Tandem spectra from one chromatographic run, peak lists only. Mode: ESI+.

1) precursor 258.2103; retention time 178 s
67.054 (4.2)
70.061 (5.2)
84.959 (5.4)
85.065 (3.7)
95.084 (9.6)
121.099 (3.8)
130.997 (4.8)
149.010 (4.0)
154.069 (3.5)
176.934 (3.8)
222.184 (40.0)
223.187 (4.8)
240.195 (100.0)
241.198 (21.2)

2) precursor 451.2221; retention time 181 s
393.209 (100.0)
394.211 (17.1)
395.214 (3.2)

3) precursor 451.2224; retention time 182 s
349.181 (3.9)
393.209 (100.0)
394.215 (21.0)

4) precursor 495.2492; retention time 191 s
84.078 (5.0)
110.069 (7.1)
116.069 (9.0)
128.070 (3.9)
144.051 (4.5)
177.051 (3.8)
194.111 (4.5)
213.066 (4.1)
323.099 (4.2)
376.169 (4.1)
376.352 (3.4)
437.237 (100.0)
438.239 (26.3)
439.244 (3.5)
493.293 (4.4)

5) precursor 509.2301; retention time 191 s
86.095 (6.7)
110.071 (6.2)
120.080 (5.9)
235.117 (5.7)
307.181 (6.2)
393.208 (12.3)
451.219 (100.0)
452.215 (25.7)
453.219 (6.9)

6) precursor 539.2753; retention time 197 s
156.070 (14.7)
197.125 (14.9)
377.165 (17.2)
481.268 (100.0)

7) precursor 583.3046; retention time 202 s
310.111 (10.8)
357.097 (13.6)
389.178 (11.2)
463.709 (11.2)
486.175 (11.5)
525.289 (100.0)
526.289 (27.9)
527.299 (14.0)
558.026 (30.5)
581.277 (19.6)

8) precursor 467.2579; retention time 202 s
110.069 (5.1)
140.069 (6.5)
148.072 (5.6)
239.112 (6.3)
281.127 (4.8)
296.159 (7.5)
299.135 (8.0)
309.117 (6.2)
316.214 (4.5)
320.193 (8.7)
327.134 (23.9)
328.138 (4.6)
361.222 (4.5)
362.202 (15.1)
379.226 (9.9)
380.237 (4.9)
386.209 (6.6)
425.230 (7.4)
439.162 (4.3)
465.267 (100.0)
465.330 (5.6)
467.253 (7.2)

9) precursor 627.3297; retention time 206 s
110.068 (1.4)
156.073 (1.5)
442.089 (1.6)
475.120 (1.5)
542.014 (3.0)
569.311 (6.8)
570.311 (2.5)
578.174 (1.5)
582.234 (1.4)
622.022 (1.5)
623.028 (2.4)
624.034 (28.5)
625.036 (2.6)
625.256 (1.5)
627.322 (100.0)

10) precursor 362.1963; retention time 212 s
70.065 (44.5)
110.067 (50.5)
168.077 (44.5)
196.959 (73.0)
232.976 (56.6)
243.173 (42.3)
284.880 (47.2)
302.889 (70.9)
325.039 (58.8)
331.057 (48.9)
343.047 (100.0)

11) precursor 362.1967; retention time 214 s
58.961 (9.7)
84.080 (11.1)
120.080 (10.7)
127.045 (9.6)
169.076 (17.2)
170.059 (100.0)
171.062 (23.7)
197.128 (14.4)
203.155 (9.7)
217.097 (10.5)
227.177 (10.5)
245.084 (9.9)
288.927 (10.5)
325.038 (10.7)
359.678 (10.5)

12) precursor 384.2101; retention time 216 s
144.078 (84.3)
180.102 (91.6)
191.061 (83.2)
251.082 (95.9)
276.887 (88.4)
277.098 (98.0)
283.148 (100.0)
294.889 (84.3)
359.684 (82.1)

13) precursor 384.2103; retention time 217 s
84.080 (77.8)
126.089 (100.0)
182.102 (61.4)
196.082 (57.8)
294.898 (78.5)
381.696 (60.0)

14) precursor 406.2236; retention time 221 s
84.080 (58.5)
180.101 (55.3)
262.129 (65.4)
363.022 (52.2)
369.064 (59.7)
387.070 (99.3)
403.713 (100.0)
404.205 (84.2)

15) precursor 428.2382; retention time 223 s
89.059 (59.2)
122.058 (36.5)
140.066 (32.3)
171.110 (34.8)
233.067 (40.4)
277.093 (63.1)
287.148 (35.1)
303.128 (29.4)
425.225 (100.0)
425.724 (78.0)
426.227 (48.6)

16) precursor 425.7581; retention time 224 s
130.085 (75.2)
135.055 (76.2)
243.119 (80.2)
263.131 (100.0)
299.151 (81.2)
331.216 (92.1)

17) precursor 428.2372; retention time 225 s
121.081 (73.8)
137.059 (76.7)
160.116 (79.6)
167.079 (84.5)
189.044 (100.0)
355.178 (75.8)
425.726 (89.3)

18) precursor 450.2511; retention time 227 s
133.082 (37.2)
277.094 (58.3)
289.129 (34.5)
341.237 (44.4)
373.139 (60.6)
447.239 (95.5)
447.733 (100.0)
448.229 (72.2)

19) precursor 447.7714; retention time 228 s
84.079 (100.0)
228.102 (74.8)
233.130 (76.6)
284.212 (99.0)
299.096 (74.8)
359.041 (91.3)

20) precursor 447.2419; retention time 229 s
133.085 (77.3)
151.103 (77.3)
163.038 (84.6)
367.088 (78.2)
445.268 (100.0)

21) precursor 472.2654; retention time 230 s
89.060 (19.1)
98.057 (20.4)
105.064 (17.9)
175.151 (17.0)
177.110 (17.9)
187.146 (15.2)
194.117 (16.6)
289.130 (19.1)
345.178 (25.6)
375.093 (20.6)
444.509 (15.2)
469.250 (100.0)
469.746 (50.7)
470.248 (26.8)
470.328 (19.3)

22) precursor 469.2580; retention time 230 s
89.058 (41.6)
111.073 (19.7)
137.059 (20.4)
144.078 (19.7)
145.100 (20.2)
147.112 (21.4)
152.052 (19.7)
157.093 (23.4)
179.114 (18.9)
344.175 (100.0)
345.176 (33.6)
420.287 (19.9)
426.101 (32.1)
444.108 (21.1)
466.284 (31.1)

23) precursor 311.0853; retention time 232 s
92.048 (21.8)
108.043 (34.2)
127.049 (4.2)
141.052 (3.6)
154.059 (9.2)
155.067 (7.3)
156.010 (39.9)
156.075 (100.0)
157.013 (3.2)
157.078 (7.0)
173.057 (7.9)
218.021 (10.8)
230.078 (4.3)
245.102 (11.4)

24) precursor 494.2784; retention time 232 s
137.059 (22.8)
184.077 (21.0)
206.079 (19.2)
221.154 (19.4)
323.089 (19.0)
333.061 (33.0)
357.043 (21.0)
491.264 (100.0)
491.760 (76.2)
492.261 (26.7)

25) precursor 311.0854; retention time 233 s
92.048 (24.3)
108.043 (38.3)
127.049 (3.8)
141.052 (3.7)
154.059 (9.8)
155.067 (6.3)
156.010 (35.4)
156.075 (100.0)
157.078 (5.8)
173.057 (7.9)
218.022 (9.3)
230.078 (4.1)
245.102 (11.1)

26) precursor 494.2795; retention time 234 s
207.053 (31.0)
208.058 (30.6)
379.048 (39.9)
385.051 (43.3)
393.107 (29.1)
415.149 (40.3)
429.115 (32.8)
491.260 (100.0)
492.252 (33.2)

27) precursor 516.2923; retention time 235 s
89.059 (54.0)
130.061 (47.3)
133.088 (36.5)
156.076 (50.0)
174.054 (34.2)
195.111 (40.1)
385.048 (35.1)
415.145 (51.3)
469.253 (53.1)
491.256 (44.1)
513.275 (100.0)
513.775 (94.6)
514.284 (77.9)

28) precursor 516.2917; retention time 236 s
133.085 (50.2)
149.020 (31.7)
216.078 (47.8)
266.154 (33.3)
426.202 (34.1)
513.278 (100.0)
514.281 (39.8)

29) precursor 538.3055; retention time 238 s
84.079 (1.4)
128.072 (1.7)
133.084 (1.8)
147.111 (1.3)
148.003 (1.7)
347.183 (1.4)
354.059 (1.4)
418.269 (1.4)
499.270 (1.2)
519.373 (1.6)
535.287 (3.0)
536.284 (2.7)
538.299 (100.0)

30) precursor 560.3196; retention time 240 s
130.063 (82.1)
166.086 (46.4)
191.120 (45.8)
192.100 (100.0)
285.079 (51.2)
288.926 (84.5)
557.305 (84.5)
557.798 (89.9)
558.311 (92.9)

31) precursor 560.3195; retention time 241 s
70.064 (45.7)
89.057 (72.0)
124.078 (48.5)
130.094 (44.0)
133.083 (100.0)
180.102 (52.0)
186.089 (44.0)
283.182 (52.6)
288.921 (50.8)
332.106 (48.0)
423.175 (44.0)
468.834 (52.0)
489.151 (46.3)
557.299 (84.5)
558.309 (45.7)

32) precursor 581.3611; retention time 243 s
86.093 (42.2)
144.077 (36.0)
453.153 (46.9)
578.311 (43.1)
578.454 (100.0)
579.321 (76.8)
579.454 (82.4)

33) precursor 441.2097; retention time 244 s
145.028 (23.3)
149.061 (3.9)
177.053 (100.0)
178.055 (16.6)
188.068 (4.0)
265.155 (12.3)
323.792 (3.5)
371.080 (3.6)

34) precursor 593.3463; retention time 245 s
89.058 (3.5)
133.083 (3.1)
166.085 (6.3)
180.101 (6.8)
343.165 (100.0)
344.169 (47.0)
345.179 (54.2)
346.187 (9.2)
466.230 (6.1)
467.238 (17.8)
468.247 (62.0)
469.250 (22.8)
470.263 (25.8)
471.269 (7.3)
591.317 (22.8)

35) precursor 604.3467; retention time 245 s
89.059 (47.2)
133.084 (100.0)
180.102 (80.4)
425.179 (49.1)
491.212 (57.7)
601.331 (48.5)

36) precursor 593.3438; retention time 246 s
343.164 (70.6)
344.171 (100.0)
345.175 (23.5)
346.178 (3.8)
468.249 (24.2)
469.255 (18.5)
470.260 (6.0)
591.317 (3.4)

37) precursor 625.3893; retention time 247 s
477.988 (4.7)
540.006 (12.2)
558.015 (3.2)
622.029 (100.0)
623.032 (21.5)

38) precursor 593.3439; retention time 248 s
343.165 (80.3)
344.171 (100.0)
345.175 (20.1)
346.178 (3.1)
466.234 (3.6)
467.241 (3.0)
468.248 (19.4)
469.254 (15.4)
470.261 (5.2)
591.317 (8.2)

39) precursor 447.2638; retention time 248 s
110.070 (48.7)
121.098 (17.8)
156.077 (17.8)
369.065 (34.4)
387.078 (46.2)
389.251 (100.0)
390.253 (25.1)
402.282 (19.6)
404.297 (19.1)
430.247 (18.0)
445.258 (38.0)

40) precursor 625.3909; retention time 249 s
477.991 (4.7)
540.006 (11.0)
558.016 (3.3)
622.029 (100.0)
623.032 (21.9)

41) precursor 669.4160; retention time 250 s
112.864 (11.4)
120.080 (8.4)
622.032 (100.0)
623.047 (9.9)
667.868 (12.9)

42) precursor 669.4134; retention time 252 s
359.087 (36.7)
505.126 (16.1)
622.026 (100.0)
623.028 (27.3)

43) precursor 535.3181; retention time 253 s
148.058 (69.7)
300.092 (56.3)
371.086 (100.0)
389.093 (64.8)
398.297 (66.2)
429.234 (59.2)
447.240 (76.7)
512.034 (65.5)

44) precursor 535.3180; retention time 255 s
142.938 (100.0)
389.097 (39.9)
422.855 (31.2)
515.268 (51.0)

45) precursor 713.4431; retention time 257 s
644.008 (85.4)
711.406 (100.0)

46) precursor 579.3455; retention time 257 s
257.156 (74.5)
560.239 (74.5)
576.294 (100.0)

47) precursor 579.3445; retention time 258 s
116.068 (100.0)
158.967 (83.5)
180.103 (86.6)
481.790 (81.4)
531.213 (87.6)

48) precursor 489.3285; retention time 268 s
119.085 (24.6)
131.084 (12.8)
133.099 (16.1)
145.099 (21.5)
147.115 (18.7)
157.101 (28.0)
159.115 (40.9)
161.131 (48.3)
162.134 (12.8)
171.116 (25.7)
173.131 (37.7)
175.145 (12.5)
187.148 (19.4)
197.133 (10.9)
199.149 (11.3)
215.141 (15.1)
229.159 (12.6)
295.166 (11.0)
353.245 (48.0)
371.257 (100.0)
372.260 (29.8)
435.288 (10.6)

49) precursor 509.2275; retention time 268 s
161.099 (4.0)
173.093 (4.4)
184.069 (5.2)
187.148 (5.3)
377.185 (4.1)
378.284 (4.4)
411.250 (100.0)
412.256 (27.2)
413.256 (7.2)
429.260 (52.9)
430.268 (7.4)
465.251 (4.0)
507.286 (6.6)

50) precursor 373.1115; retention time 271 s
85.954 (56.7)
130.998 (73.1)
145.098 (82.8)
157.097 (100.0)
161.131 (62.0)
185.023 (69.4)
185.134 (58.2)
229.924 (56.7)
270.977 (70.2)
311.203 (56.7)
353.115 (61.2)
353.246 (87.3)
355.261 (89.6)

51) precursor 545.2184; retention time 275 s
121.100 (5.1)
241.151 (6.6)
355.262 (11.4)
385.930 (5.3)
393.210 (7.9)
409.180 (6.6)
411.217 (24.2)
411.298 (6.5)
412.233 (11.2)
429.231 (38.2)
429.299 (35.2)
430.229 (13.6)
430.294 (8.3)
431.305 (6.4)
447.239 (43.9)
448.242 (12.7)
465.249 (9.2)
466.259 (7.3)
509.185 (16.4)
526.261 (5.0)
527.197 (47.7)
543.329 (100.0)

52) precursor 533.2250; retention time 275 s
142.937 (100.0)
144.932 (3.2)
413.266 (10.7)
414.273 (6.3)
415.319 (4.7)
417.237 (16.8)
418.240 (4.7)
435.246 (8.1)
483.261 (3.6)
533.217 (15.1)

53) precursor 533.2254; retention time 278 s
142.937 (100.0)
144.934 (6.5)
145.098 (4.0)
159.117 (4.3)
160.109 (3.5)
173.130 (5.2)
262.921 (3.5)
355.260 (4.3)
413.266 (13.5)
414.271 (3.9)
415.315 (3.9)
417.133 (3.6)
417.237 (10.0)
420.209 (5.2)
435.250 (10.7)
453.303 (4.1)
530.349 (4.1)

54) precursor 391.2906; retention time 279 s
81.068 (17.1)
93.067 (13.6)
109.100 (14.5)
133.098 (15.8)
135.115 (26.6)
145.100 (24.8)
147.114 (25.7)
157.099 (15.6)
159.116 (15.3)
161.131 (36.1)
171.116 (16.7)
175.146 (19.6)
185.131 (22.5)
199.146 (20.7)
213.160 (19.4)
227.141 (14.9)
227.179 (14.7)
245.153 (19.9)
309.254 (14.9)
337.251 (24.3)
355.262 (100.0)
356.264 (22.5)

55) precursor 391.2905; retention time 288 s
107.084 (14.9)
109.100 (16.3)
119.083 (14.2)
121.100 (16.0)
133.100 (19.1)
135.115 (20.0)
145.100 (17.7)
147.115 (25.7)
149.130 (14.1)
159.115 (55.7)
161.131 (28.2)
171.115 (10.4)
173.132 (22.6)
177.125 (12.4)
185.131 (14.6)
195.136 (11.9)
199.146 (16.8)
213.162 (16.3)
227.178 (11.7)
337.252 (22.1)
355.262 (100.0)
356.266 (27.9)

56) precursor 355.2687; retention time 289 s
95.084 (15.0)
105.068 (20.7)
107.083 (14.0)
119.085 (15.5)
121.100 (14.2)
135.116 (21.0)
145.101 (37.1)
147.116 (19.9)
157.100 (18.1)
159.116 (49.8)
161.132 (38.9)
171.010 (15.8)
171.115 (13.7)
173.128 (18.8)
185.131 (23.1)
187.145 (18.8)
199.146 (33.2)
213.163 (32.5)
215.175 (15.0)
227.182 (12.5)
255.210 (12.0)
355.264 (100.0)

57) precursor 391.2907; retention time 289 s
109.099 (11.5)
121.099 (14.0)
133.098 (18.2)
135.115 (26.1)
145.099 (19.7)
147.115 (24.1)
149.131 (12.0)
159.115 (43.9)
161.130 (32.0)
173.131 (15.8)
175.146 (12.1)
185.132 (19.1)
193.120 (11.6)
195.134 (11.1)
199.146 (19.6)
207.136 (10.8)
213.163 (16.6)
215.177 (11.3)
337.252 (24.1)
355.263 (100.0)
356.267 (22.4)
373.274 (10.2)

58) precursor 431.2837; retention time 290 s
95.082 (36.9)
97.062 (41.2)
277.066 (30.6)
333.153 (29.8)
342.219 (34.5)
373.139 (100.0)
374.137 (65.1)
403.149 (34.1)
414.262 (36.1)
429.261 (63.1)

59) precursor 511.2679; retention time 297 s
119.086 (17.8)
355.261 (15.5)
411.218 (13.6)
429.234 (21.6)
430.231 (25.9)
437.244 (15.3)
447.237 (89.0)
448.254 (21.1)
465.252 (100.0)
466.249 (24.6)
483.260 (48.3)

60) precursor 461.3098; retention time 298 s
84.080 (22.7)
95.083 (12.9)
119.082 (10.8)
130.085 (17.3)
135.117 (11.3)
146.105 (12.4)
147.115 (19.1)
159.113 (13.3)
161.135 (12.2)
173.131 (10.5)
185.137 (11.2)
187.147 (15.3)
201.163 (9.8)
231.139 (10.4)
255.170 (10.9)
274.144 (75.3)
291.173 (12.7)
292.159 (11.6)
337.175 (100.0)
338.178 (17.7)
370.885 (15.0)
393.238 (25.8)

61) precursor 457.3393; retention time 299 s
95.084 (22.0)
107.085 (34.0)
109.101 (35.2)
119.083 (52.8)
121.098 (42.6)
133.099 (73.1)
143.083 (21.8)
145.099 (62.4)
147.115 (52.8)
149.130 (21.7)
159.116 (100.0)
161.131 (70.5)
173.132 (64.2)
175.148 (51.5)
177.162 (24.8)
187.146 (57.7)
201.163 (63.8)
203.179 (21.7)
205.157 (61.2)
219.135 (29.4)
219.174 (32.5)
337.176 (24.0)

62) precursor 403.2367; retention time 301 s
345.222 (100.0)
346.225 (20.4)
347.230 (8.9)
401.136 (15.8)

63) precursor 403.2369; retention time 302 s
345.227 (100.0)
346.226 (36.6)
401.137 (41.5)

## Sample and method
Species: Mus musculus
MS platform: maXis
Sample: time: day 9 of C21; treatment: activating DREADD virus with C21; genotype: TH-Cre; material: feces
